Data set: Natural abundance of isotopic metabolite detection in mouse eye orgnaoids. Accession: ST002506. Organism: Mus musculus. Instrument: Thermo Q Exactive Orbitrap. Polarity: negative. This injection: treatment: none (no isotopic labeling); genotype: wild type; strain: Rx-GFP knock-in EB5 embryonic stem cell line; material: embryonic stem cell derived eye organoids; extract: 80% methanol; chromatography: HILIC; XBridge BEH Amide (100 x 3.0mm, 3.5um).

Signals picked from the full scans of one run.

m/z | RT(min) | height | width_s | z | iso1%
201.1134 | 7.75 | 1.2e5 | 13 | - | -
222.0657 | 7.75 | 1.1e5 | 23 | - | -
201.1246 | 7.75 | 9.5e4 | 24 | - | -
294.0936 | 7.75 | 7.9e4 | 13 | - | -
118.0775 | 7.75 | 6.8e4 | 13 | - | -
187.1087 | 7.77 | 3.2e5 | 19 | - | -
89.1142 | 7.77 | 2.1e5 | 18 | - | -
102.0202 | 7.77 | 2.1e5 | 11 | - | -
130.1001 | 7.77 | 2.1e5 | 39 | - | -
94.9814 | 7.77 | 1.7e5 | 24 | - | -
123.9019 | 7.77 | 1.2e5 | 11 | - | -
425.1765 | 7.77 | 7.5e4 | 10 | - | -
130.0700 | 7.80 | 6.2e5 | 21 | - | -
130.0966 | 7.80 | 4.6e5 | 31 | - | -
98.9677 | 7.80 | 3.5e5 | 23 | - | -
61.9882 | 7.80 | 3.3e5 | 18 | - | -
130.1065 | 7.80 | 2.8e5 | 8 | - | -
187.0378 | 7.80 | 2.2e5 | 16 | - | -
198.1499 | 7.80 | 1.7e5 | 58 | - | -
126.0198 | 7.80 | 1.6e5 | 6 | - | -
145.0142 | 7.80 | 1.2e5 | 10 | - | -
120.0568 | 7.80 | 1.1e5 | 34 | - | -
115.0494 | 7.80 | 7.5e4 | 13 | - | -
258.0559 | 7.83 | 4.3e5 | 11 | 1 | 29
128.0717 | 7.83 | 4.1e5 | 114 | - | -
282.0841 | 7.83 | 4.0e5 | 26 | - | -
299.1376 | 7.83 | 3.4e5 | 18 | - | -
258.0746 | 7.83 | 2.7e5 | 19 | - | -
235.0722 | 7.83 | 2.6e5 | 15 | - | -
144.0300 | 7.83 | 1.9e5 | 8 | - | -
90.0311 | 7.83 | 1.8e5 | 10 | - | -
138.0196 | 7.83 | 1.8e5 | 13 | - | -
123.0483 | 7.83 | 1.7e5 | 55 | - | -
116.9283 | 7.83 | 1.7e5 | 27 | - | -
318.0613 | 7.83 | 1.5e5 | 23 | - | -
250.9814 | 7.83 | 1.4e5 | 27 | - | -
172.9579 | 7.83 | 1.4e5 | 26 | - | -
171.1028 | 7.83 | 1.2e5 | 18 | - | -
175.1181 | 7.83 | 1.1e5 | 23 | - | -
159.1025 | 7.83 | 9.9e4 | 26 | - | -
